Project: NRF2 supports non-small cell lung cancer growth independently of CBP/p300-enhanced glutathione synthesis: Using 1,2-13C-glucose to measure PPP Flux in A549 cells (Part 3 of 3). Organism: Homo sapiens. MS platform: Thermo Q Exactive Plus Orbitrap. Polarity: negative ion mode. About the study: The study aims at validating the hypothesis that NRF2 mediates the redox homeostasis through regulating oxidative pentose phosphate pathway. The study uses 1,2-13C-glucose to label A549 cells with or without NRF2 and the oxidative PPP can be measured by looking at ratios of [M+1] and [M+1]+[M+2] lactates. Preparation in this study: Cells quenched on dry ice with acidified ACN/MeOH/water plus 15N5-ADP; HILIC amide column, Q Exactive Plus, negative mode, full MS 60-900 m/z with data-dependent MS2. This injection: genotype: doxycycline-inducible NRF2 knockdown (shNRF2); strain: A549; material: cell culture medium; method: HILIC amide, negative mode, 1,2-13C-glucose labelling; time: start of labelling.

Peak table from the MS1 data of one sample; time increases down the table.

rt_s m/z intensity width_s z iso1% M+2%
119 116.933 2.2e5 6 - - -
120 248.998 1.1e5 14 - - -
120 166.017 1.4e5 5 - - -
120 98.023 8.7e5 11 - - -
120 258.046 4.1e5 15 - - -
120 310.902 7.7e4 1 - - -
121 256.961 7.7e4 9 - - -
121 262.989 8.3e4 10 - - -
121 286.912 2.0e5 2 - - -
121 167.877 3.5e5 13 - - -
121 169.877 2.6e5 37 - - -
121 223.019 1.5e5 31 - - -
122 236.953 5.0e5 2 - - -
122 213.879 2.2e5 1 - - -
122 255.822 1.9e5 1 - - -
122 257.819 1.7e5 1 - - -
122 60.031 1.3e5 6 - - -
122 125.898 7.8e4 4 - - -
122 187.046 1.7e5 2 - - -
122 295.085 9.1e4 3 - - -
122 237.951 8.8e4 7 - - -
122 186.076 8.1e4 3 - - -
122 329.064 8.0e4 3 - - -
122 164.034 7.1e4 2 - - -
122 242.103 6.9e4 2 - - -
123 135.970 1.1e6 5 - - -
123 119.946 7.3e5 3 - - -
123 195.905 7.1e5 2 1 10 -
123 310.036 6.0e5 2 1 23 -
123 249.100 4.9e5 6 - - -
123 431.229 4.2e5 2 1 20 -
123 230.034 3.4e5 3 - - -
123 301.051 2.7e5 5 - - -
123 121.943 2.0e5 4 - - -
123 196.903 1.8e5 2 - - -
123 186.924 1.7e5 2 - - -
123 302.091 1.5e5 1 - - -
123 277.096 1.4e5 2 - - -
123 314.995 1.4e5 26 - - -
123 201.016 1.2e5 2 - - -
123 176.038 1.2e5 3 - - -
123 273.038 1.1e5 3 - - -
123 212.033 9.6e4 1 - - -
123 200.129 8.9e4 7 - - -
123 247.041 8.4e4 2 - - -
123 406.987 7.6e4 2 - - -
123 306.011 7.5e4 2 - - -
123 235.072 7.1e4 1 - - -
123 241.050 7.0e4 3 - - -
123 127.947 7.0e4 5 - - -
123 178.942 7.0e4 2 - - -
123 398.104 3.1e5 3 1 22 -
123 124.990 3.1e5 7 - - -
123 271.041 2.6e5 3 - - -
123 170.832 2.4e5 4 - - -
123 280.938 1.6e5 2 - - -
123 273.057 1.4e5 5 - - -
123 153.030 1.3e5 8 - - -
123 303.048 1.1e5 6 - - -
123 144.040 1.1e5 3 - - -
123 237.916 9.4e4 2 - - -
123 314.083 8.6e4 4 - - -
123 309.101 8.3e4 5 - - -
123 98.966 7.6e4 2 - - -
123 127.025 7.2e4 2 - - -
123 111.030 7.2e4 3 - - -
123 157.862 6.9e4 1 - - -
123 132.899 1.1e6 2 - - -
123 159.905 3.7e5 3 - - -
123 85.998 2.2e5 28 - - -
123 197.807 1.7e5 4 - - -
123 129.990 1.6e5 2 - - -
123 168.835 1.5e5 4 - - -
123 166.834 1.3e5 3 - - -
123 150.889 1.1e5 8 - - -
123 268.801 1.0e5 3 - - -
123 323.020 9.5e4 5 - - -
123 210.842 8.0e4 2 - - -
123 328.062 7.7e4 5 - - -
123 264.781 7.6e4 2 - - -
123 362.980 7.4e4 5 - - -
123 171.831 7.2e5 14 - - -
123 137.891 7.1e5 10 1 8 -
123 160.935 5.6e5 2 - - -
123 178.839 5.1e5 9 - - -
123 105.969 2.5e5 3 - - -
123 159.938 2.4e5 9 - - -
123 138.889 2.2e5 10 - - -
123 173.828 1.9e5 14 - - -
123 150.886 1.6e5 3 - - -
123 195.810 1.5e5 2 - - -
123 172.829 1.2e5 3 - - -
123 442.142 1.1e5 3 - - -
123 202.828 1.1e5 4 - - -
123 344.075 8.8e4 3 - - -
123 280.755 8.4e4 2 - - -
123 278.758 8.4e4 5 - - -
123 248.944 8.1e4 1 - - -
124 132.867 9.4e5 2 - - -
124 128.891 6.8e5 2 - - -
124 103.972 6.4e5 3 - - -
124 252.941 4.9e5 9 1 20 -
124 174.963 4.6e5 3 - - -
124 76.953 3.1e5 8 - - -
124 238.913 2.6e5 3 - - -
124 176.960 1.9e5 2 - - -
124 161.935 9.0e4 3 - - -
124 469.141 7.8e4 3 - - -
124 220.970 4.3e5 9 - - -
124 116.971 3.3e5 10 - - -
124 560.876 3.0e5 11 - - -
124 192.958 2.8e5 9 - - -
124 228.027 2.2e5 5 - - -
124 373.102 1.6e5 3 - - -
124 166.983 1.1e5 10 - - -
124 240.028 1.0e5 5 - - -
124 339.327 6.7e4 9 - - -
124 162.838 2.0e5 7 - - -
124 61.019 1.2e5 1 - - -
124 262.784 1.1e5 3 - - -
124 66.008 1.0e5 11 - - -
124 130.888 8.1e5 8 - - -
124 132.867 7.8e5 1 - - -
124 160.841 1.8e5 7 - - -
124 171.888 1.0e5 5 - - -
124 234.921 8.3e4 3 - - -
124 366.886 7.9e4 3 - - -
125 286.912 1.2e6 6 - - -
125 180.839 7.6e5 9 - - -
125 288.909 6.1e5 6 - - -
125 272.883 3.2e5 2 - - -
125 100.932 2.7e5 6 - - -
125 235.953 2.6e5 3 - - -
125 125.899 2.4e5 2 - - -
125 236.929 1.5e5 3 - - -
125 270.898 1.1e5 3 - - -
125 174.953 8.8e4 3 - - -
125 348.898 8.5e4 5 - - -
125 273.883 8.1e4 2 - - -
125 232.924 5.4e5 6 - - -
125 211.931 3.8e5 6 1 15 -
125 212.928 2.7e5 6 - - -
125 182.836 1.3e5 10 - - -
125 255.196 7.1e4 5 - - -
125 144.922 7.0e4 3 - - -
125 290.905 6.8e4 3 - - -
125 230.025 6.8e4 6 - - -
125 249.104 1.8e5 2 - - -
125 154.946 1.5e5 6 - - -
125 142.040 7.3e4 3 - - -
125 95.980 1.1e5 2 - - -
125 386.944 8.3e4 3 - - -
126 125.899 2.0e5 2 - - -
126 148.863 5.1e5 7 - - -
126 250.981 4.9e5 7 - - -
126 562.874 1.4e5 12 - - -
126 123.901 5.9e5 7 - - -
126 153.868 4.3e5 10 - - -
126 110.898 4.2e5 8 - - -
126 132.885 3.4e5 8 - - -
126 170.910 1.3e5 8 - - -
126 186.076 7.3e4 2 - - -
127 348.869 9.5e5 7 - - -
127 178.842 9.2e5 9 - - -
127 134.864 5.7e5 8 - - -
127 314.905 3.2e5 6 - - -
127 168.913 2.3e5 8 - - -
127 70.945 1.9e5 8 - - -
127 194.955 9.2e4 10 - - -
127 367.872 7.6e4 8 - - -
127 136.862 3.0e5 8 - - -
127 135.944 2.9e5 7 - - -
127 72.942 1.3e5 8 - - -
127 150.859 7.5e4 6 - - -
127 128.891 7.9e5 6 - - -
127 108.901 6.1e5 7 - - -
127 259.936 1.8e5 7 - - -
127 234.931 1.2e5 8 - - -
127 260.917 7.9e4 4 - - -
128 132.867 1.0e6 3 - - -
128 257.939 4.3e5 7 - - -
128 259.920 1.0e5 4 - - -
128 277.978 1.0e5 6 - - -
128 87.971 6.7e4 4 - - -
128 130.956 7.8e5 10 - - -
128 312.908 7.5e5 5 1 28 -
128 155.865 3.0e5 10 - - -
128 250.945 2.8e5 4 - - -
128 300.968 1.5e5 5 - - -
128 134.842 1.3e5 7 - - -
128 251.945 1.2e5 9 - - -
128 137.939 9.7e4 10 - - -
128 258.921 5.6e5 4 - - -
128 248.846 4.4e5 9 - - -
128 329.923 3.9e5 5 - - -
128 276.931 2.9e5 4 - - -
128 257.924 1.6e5 3 - - -
128 127.896 9.0e4 13 - - -
128 275.935 8.5e4 4 - - -
128 125.899 1.8e5 3 - - -
